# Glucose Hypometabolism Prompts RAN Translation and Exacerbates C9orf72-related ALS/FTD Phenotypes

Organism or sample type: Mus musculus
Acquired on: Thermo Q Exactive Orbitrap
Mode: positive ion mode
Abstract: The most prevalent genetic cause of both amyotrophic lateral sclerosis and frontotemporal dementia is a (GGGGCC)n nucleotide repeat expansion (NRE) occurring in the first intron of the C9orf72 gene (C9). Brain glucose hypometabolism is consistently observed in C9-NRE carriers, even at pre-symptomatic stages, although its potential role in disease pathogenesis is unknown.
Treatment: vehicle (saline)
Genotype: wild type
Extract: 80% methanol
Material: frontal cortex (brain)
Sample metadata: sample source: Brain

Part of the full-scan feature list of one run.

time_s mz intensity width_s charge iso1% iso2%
450 90.091 3.2e5 15 - - -
450 222.004 9.4e4 24 - - -
450 270.147 9.3e4 18 - - -
450 125.107 7.1e4 61 - - -
450 204.133 6.0e4 15 - - -
450 357.150 5.9e4 13 - - -
450 246.078 5.2e4 13 - - -
450 276.143 4.6e4 46 - - -
450 165.136 2.8e4 23 - - -
450 288.055 2.7e4 5 - - -
450 172.097 2.6e4 25 - - -
450 183.112 2.6e4 19 - - -
451 158.081 9.9e4 15 - - -
451 199.079 3.5e4 10 - - -
451 307.146 2.5e4 19 - - -
452 294.153 1.9e5 42 - - -
452 282.047 1.2e5 10 - - -
452 146.059 8.3e4 14 - - -
452 245.089 8.1e4 11 - - -
452 88.112 6.9e4 29 - - -
452 249.060 6.5e4 13 - - -
452 144.080 5.9e4 14 - - -
452 455.179 5.5e4 11 - - -
452 208.063 5.4e4 11 - - -
452 330.162 5.3e4 14 - - -
452 159.091 5.0e4 20 - - -
452 162.112 4.9e4 25 - - -
452 348.076 4.5e4 10 - - -
452 113.047 4.2e4 15 - - -
452 348.065 4.0e4 10 - - -
452 153.076 4.0e4 15 - - -
452 268.164 2.7e4 11 - - -
452 170.081 2.5e4 14 - - -
454 104.052 3.1e5 13 - - -
454 194.021 1.3e5 10 - - -
454 340.144 8.7e4 11 - - -
454 146.117 6.7e4 49 - - -
454 329.128 5.5e4 18 - - -
454 175.107 4.7e4 18 - - -
454 106.045 4.3e4 30 - - -
454 228.231 4.3e4 52 - - -
454 118.065 4.3e4 18 - - -
454 127.050 3.6e4 32 - - -
454 322.909 3.0e4 19 - - -
454 289.052 2.6e4 6 - - -
455 151.057 1.0e5 13 - - -
455 151.055 4.1e4 15 - - -
456 188.127 1.9e5 14 - - -
456 208.132 8.8e4 34 - - -
456 150.063 7.8e4 11 - - -
456 308.085 7.0e4 10 - - -
456 309.137 5.8e4 20 - - -
456 117.065 4.8e4 28 - - -
456 230.139 4.8e4 55 - - -
456 239.102 3.5e4 10 - - -
456 184.045 3.0e4 64 - - -
456 314.206 2.9e4 15 - - -
458 224.112 8.7e4 14 - - -
458 150.051 8.2e4 11 - - -
458 191.084 5.9e4 13 - - -
458 152.081 3.4e4 38 - - -
458 160.107 3.3e4 15 - - -
458 79.989 3.1e4 25 - - -
458 214.126 2.6e4 14 - - -
459 448.188 2.0e5 9 - - -
459 283.139 1.7e5 11 1 14 -
459 318.162 7.0e4 16 - - -
459 165.102 6.0e4 29 - - -
459 385.074 3.5e4 6 - - -
459 207.077 3.4e4 38 - - -
459 352.122 3.4e4 8 - - -
459 249.067 3.2e4 6 - - -
459 186.112 2.3e4 10 - - -
459 250.127 2.3e4 21 - - -
460 146.980 3.2e5 65 - - -
460 168.065 2.6e5 26 1 9 -
460 231.133 2.0e5 14 - - -
460 211.111 1.2e5 26 - - -
460 150.112 1.1e5 11 - - -
460 203.102 1.0e5 11 - - -
460 181.096 8.6e4 18 - - -
460 199.038 7.9e4 100 - - -
460 219.079 5.2e4 13 - - -
460 84.057 4.1e4 56 - - -
460 132.065 3.6e4 34 - - -
460 175.086 3.4e4 16 - - -
461 148.060 2.7e5 6 - - -
461 148.042 1.3e5 8 - - -
461 193.143 4.7e4 54 - - -
461 210.112 4.4e4 38 - - -
461 289.205 2.9e4 12 - - -
463 73.039 2.0e5 6 - - -
463 190.107 1.5e5 43 - - -
463 129.102 1.3e5 14 - - -
463 196.096 1.0e5 12 - - -
463 153.102 5.6e4 23 - - -
463 186.075 5.0e4 24 - - -
463 575.245 3.5e4 9 - - -
463 178.107 3.1e4 20 - - -
463 676.814 3.0e4 14 - - -
463 130.065 2.8e4 14 - - -
464 438.172 1.9e5 20 - - -
464 227.100 1.7e5 23 - - -
464 329.620 5.9e4 11 - - -
464 111.091 4.9e4 52 - - -
464 344.158 3.9e4 21 - - -
464 234.169 3.6e4 30 - - -
465 288.202 3.1e5 16 - - -
465 507.167 1.2e5 15 - - -
465 613.295 6.8e4 10 - - -
465 264.153 6.3e4 15 - - -
465 289.135 5.0e4 23 - - -
465 127.061 4.1e4 33 - - -
466 167.053 3.5e5 18 - - -
466 73.039 3.1e5 8 - - -
466 146.068 2.9e5 12 - - -
466 224.077 2.6e5 20 - - -
466 371.149 2.5e5 22 - - -
466 326.125 1.8e5 13 - - -
466 416.190 1.4e5 14 - - -
466 428.173 8.5e4 9 - - -
466 635.278 8.3e4 11 - - -
466 278.192 8.2e4 9 - - -
466 220.105 6.8e4 11 - - -
466 284.159 6.4e4 27 - - -
466 216.088 5.8e4 10 - - -
466 142.041 5.1e4 21 - - -
466 158.165 4.9e4 27 - - -
466 122.059 4.6e4 26 - - -
467 90.066 4.6e5 13 - - -
467 244.056 1.6e5 15 - - -
467 134.068 1.6e5 12 - - -
467 148.042 1.5e5 11 - - -
467 148.133 1.3e5 29 - - -
467 424.201 1.2e5 10 - - -
467 150.077 1.0e5 17 - - -
467 513.185 7.1e4 16 - - -
467 195.112 6.3e4 21 - - -
467 817.390 5.7e4 9 - - -
467 330.058 5.3e4 11 - - -
467 839.372 5.2e4 10 - - -
467 375.208 5.0e4 7 - - -
467 400.242 4.7e4 27 - - -
467 257.148 4.0e4 52 - - -
467 270.119 2.9e4 10 - - -
469 205.096 3.5e5 10 - - -
469 303.071 2.3e5 21 - - -
469 145.077 1.3e5 10 - - -
469 145.067 1.2e5 6 - - -
469 145.066 1.1e5 7 - - -
469 162.098 9.6e4 13 - - -
469 174.112 6.3e4 49 - - -
469 407.182 6.3e4 9 - - -
469 318.136 5.7e4 9 - - -
469 143.117 5.6e4 36 - - -
469 145.096 5.1e4 31 - - -
469 207.158 4.4e4 44 - - -
469 420.184 4.4e4 5 - - -
469 199.120 4.0e4 11 - - -
469 392.285 4.0e4 11 - - -
469 160.180 3.2e4 11 - - -
470 227.070 2.5e5 18 - - -
470 188.077 1.4e5 13 - - -
470 241.226 1.3e5 192 - - -
470 157.071 1.1e5 16 - - -
470 287.093 9.6e4 21 - - -
470 334.181 8.1e4 11 - - -
470 491.189 6.3e4 15 1 27 -
470 515.163 4.3e4 12 - - -
470 200.127 2.9e4 10 - - -
471 235.114 4.3e5 12 - - -
471 99.055 6.6e4 31 - - -
471 461.192 5.6e4 12 - - -
471 169.096 5.3e4 58 - - -
471 261.143 3.7e4 14 - - -
471 191.117 3.0e4 41 - - -
471 283.115 2.6e4 17 - - -
471 553.263 2.5e4 11 - - -
472 155.081 1.9e5 13 - - -
472 146.165 1.8e5 51 - - -
472 180.101 1.1e5 34 - - -
472 261.180 6.2e4 29 - - -
472 276.125 5.7e4 11 - - -
472 218.101 2.7e4 12 - - -
472 684.199 2.6e4 36 - - -
474 112.086 3.0e5 72 - - -
474 113.107 1.5e5 17 - - -
474 216.122 6.0e4 17 - - -
474 266.149 4.7e4 12 - - -
474 212.148 4.0e4 45 - - -
475 269.123 1.6e5 11 - - -
475 166.107 1.5e5 12 - - -
475 141.102 9.2e4 30 - - -
475 273.069 8.9e4 18 - - -
475 189.035 6.8e4 11 - - -
475 251.138 5.4e4 13 - - -
475 385.074 5.1e4 11 - - -
475 157.133 4.7e4 22 - - -
475 601.331 4.6e4 12 - - -
475 260.195 4.4e4 22 - - -
475 227.107 4.3e4 12 - - -
475 213.130 4.0e4 22 - - -
475 236.117 3.6e4 7 - - -
475 96.063 3.5e4 12 - - -
475 126.102 3.4e4 19 - - -
475 230.230 3.2e4 52 - - -
475 135.120 2.9e4 12 - - -
475 225.195 2.7e4 12 - - -
476 635.195 5.5e4 7 - - -
476 339.131 5.2e4 7 - - -
476 239.138 5.2e4 14 - - -
476 173.091 4.7e4 20 - - -
476 271.139 3.6e4 11 - - -
476 182.080 3.2e4 22 - - -
476 100.039 2.9e4 50 - - -
476 314.170 2.7e4 11 - - -
477 213.122 2.5e5 43 1 15 -
477 192.122 8.0e4 12 - - -
477 170.117 3.9e4 14 - - -
477 252.143 3.9e4 23 - - -
477 305.161 3.8e4 7 - - -
477 246.093 3.1e4 6 - - -
478 212.127 3.6e5 26 - - -
478 161.107 1.8e5 29 - - -
478 244.078 1.4e5 13 - - -
478 147.076 1.3e5 23 - - -
478 117.102 1.0e5 33 - - -
478 228.096 8.9e4 10 - - -
478 151.075 8.8e4 20 - - -
478 269.106 5.1e4 18 - - -
478 233.914 4.9e4 12 - - -
480 117.073 3.9e5 4 - - -
480 134.117 3.2e5 17 - - -
480 152.070 2.8e5 12 1 9 -
480 132.076 2.8e5 52 - - -
480 215.138 2.6e5 14 1 10 -
480 135.002 6.3e4 13 - - -
480 203.125 4.0e4 18 - - -
480 127.061 3.5e4 22 - - -
480 156.057 3.2e4 10 - - -
480 334.963 3.2e4 5 - - -
480 252.015 2.8e4 8 - - -
480 186.148 2.5e4 28 - - -
481 217.117 2.4e5 13 - - -
481 122.081 5.5e4 20 - - -
481 241.129 4.0e4 11 - - -
481 228.195 3.7e4 18 - - -
481 186.098 2.8e4 8 - - -
481 393.295 2.7e4 8 - - -
482 118.089 7.0e4 14 - - -
482 128.081 5.2e4 29 - - -
482 99.080 4.2e4 14 - - -
482 132.065 4.2e4 22 - - -
482 245.148 3.7e4 13 - - -
482 233.112 3.1e4 7 - - -
482 170.081 2.7e4 25 - - -
482 112.039 2.6e4 17 - - -
483 126.054 2.2e5 184 - - -
483 287.116 1.6e5 11 - - -
483 133.076 4.6e4 24 - - -
483 185.064 3.6e4 14 - - -
483 79.989 3.1e4 22 - - -
483 134.059 3.1e4 14 - - -
483 164.081 3.0e4 17 - - -
483 205.082 2.8e4 14 - - -
483 140.081 2.8e4 29 - - -
483 397.254 2.7e4 14 - - -
483 366.149 2.4e4 5 - - -
483 153.076 2.4e4 11 - - -
484 421.199 2.5e5 14 1 15 -
484 271.052 1.9e5 18 - - -
484 103.086 1.3e5 67 - - -
484 184.096 8.1e4 18 - - -
484 123.091 7.7e4 81 - - -
484 139.086 7.6e4 19 - - -
484 119.083 7.1e4 14 - - -
484 131.081 5.4e4 59 - - -
484 162.049 4.8e4 6 - - -
484 106.086 3.8e4 43 - - -
484 248.134 3.7e4 7 - - -
484 235.912 3.3e4 23 - - -
484 119.060 3.3e4 25 - - -
484 135.055 3.2e4 70 - - -
484 145.985 3.1e4 13 - - -
484 198.076 3.1e4 5 - - -
484 240.108 3.1e4 16 - - -
484 149.059 2.8e4 7 - - -
484 327.165 2.7e4 17 - - -
484 684.200 2.6e4 5 - - -
484 176.164 2.4e4 12 - - -
486 443.181 2.3e5 12 - - -
486 137.070 2.1e5 25 - - -
486 116.078 8.7e4 10 - - -
486 116.061 8.6e4 10 - - -
486 142.086 5.4e4 24 - - -
486 503.213 3.7e4 7 - - -
486 275.159 3.6e4 8 - - -
486 192.101 3.5e4 13 - - -
486 184.107 3.4e4 20 - - -
487 163.053 1.7e5 16 - - -
487 168.122 1.0e5 34 - - -
487 220.070 6.9e4 8 - - -
487 270.143 5.9e4 24 - - -
487 276.065 5.7e4 11 - - -
487 296.109 4.8e4 8 - - -
487 267.132 4.7e4 8 - - -
487 321.099 4.3e4 12 - - -
487 156.101 3.9e4 19 - - -
487 138.066 3.0e4 58 - - -
488 300.114 4.0e5 12 - - -
488 278.132 2.1e5 11 - - -
488 327.157 2.0e5 12 - - -
488 219.018 1.7e5 10 - - -
488 510.204 1.5e5 10 - - -
488 302.206 1.3e5 13 - - -
488 364.133 1.1e5 8 - - -
488 245.160 1.0e5 11 - - -
488 347.106 6.5e4 18 - - -
488 221.016 6.4e4 11 - - -
488 74.778 5.0e4 11 - - -
488 560.225 4.3e4 11 - - -
488 488.223 4.1e4 7 - - -
488 322.186 3.8e4 8 - - -
488 119.016 3.7e4 10 - - -
488 161.116 3.7e4 23 - - -
488 95.068 3.6e4 14 - - -
488 121.064 2.6e4 16 - - -
489 249.071 2.0e5 13 - - -
489 113.071 1.9e5 21 - - -
489 575.246 1.8e5 10 - - -
489 375.103 1.2e5 13 - - -
489 160.034 9.2e4 13 - - -
489 399.160 5.4e4 7 - - -
489 381.120 5.4e4 7 - - -
489 255.064 5.0e4 13 - - -
489 153.065 4.0e4 57 - - -
489 436.162 3.6e4 7 - - -
489 566.291 3.2e4 11 - - -
489 226.047 2.9e4 8 - - -
489 182.092 2.6e4 17 - - -
490 217.154 2.4e5 12 - - -
490 582.208 1.1e5 8 - - -
490 553.264 9.9e4 10 - - -
490 239.086 8.6e4 13 - - -
490 335.188 8.5e4 10 - - -
490 307.146 8.3e4 13 - - -
490 116.080 6.1e4 10 - - -
490 359.125 6.0e4 13 - - -
490 273.154 5.9e4 10 - - -
490 334.159 5.8e4 8 - - -
490 342.151 5.5e4 10 - - -
490 261.067 5.0e4 12 - - -
490 192.074 3.3e4 6 - - -
490 97.039 3.2e4 7 - - -
490 165.137 3.1e4 12 - - -
490 285.094 3.0e4 12 - - -
492 105.104 3.3e5 5 - - -
492 158.092 1.1e5 12 - - -
492 322.053 1.0e5 17 - - -
492 182.084 9.9e4 17 - - -
492 149.117 6.0e4 16 - - -
492 242.149 5.8e4 18 - - -
492 299.140 5.8e4 11 - - -
492 316.087 4.1e4 7 - - -
492 260.159 4.1e4 6 - - -
492 171.089 3.7e4 13 - - -
493 329.128 2.1e5 15 - - -
493 289.135 1.1e5 15 - - -
493 164.091 9.7e4 18 - - -
493 283.144 6.4e4 13 - - -
493 287.026 5.6e4 14 - - -
493 328.061 4.1e4 18 - - -
493 357.076 3.2e4 10 - - -
493 99.091 3.1e4 16 - - -
494 688.153 2.0e5 12 1 29 -
494 208.074 5.3e4 35 - - -
494 134.081 4.2e4 12 - - -
495 241.078 3.6e5 15 1 11 -
495 385.217 2.6e4 11 - - -
496 241.048 3.3e5 124 - - -
496 139.017 6.2e4 23 - - -
496 180.044 4.7e4 17 - - -
496 226.090 4.2e4 12 - - -
496 184.060 3.4e4 8 - - -
496 257.052 3.4e4 7 - - -
496 106.971 2.4e4 13 - - -
498 147.117 2.3e5 39 - - -
498 167.048 9.0e4 47 - - -
498 359.102 8.8e4 17 - - -
498 109.076 6.2e4 25 - - -
499 223.057 8.6e4 84 - - -
499 97.076 6.2e4 18 - - -
499 493.232 4.8e4 13 - - -
499 710.134 3.5e4 12 - - -
499 393.167 2.9e4 11 - - -
499 329.004 2.7e4 11 - - -
499 193.081 2.7e4 5 - - -
499 214.144 2.7e4 12 - - -
500 88.075 4.2e5 12 - - -
500 225.071 1.1e5 75 - - -
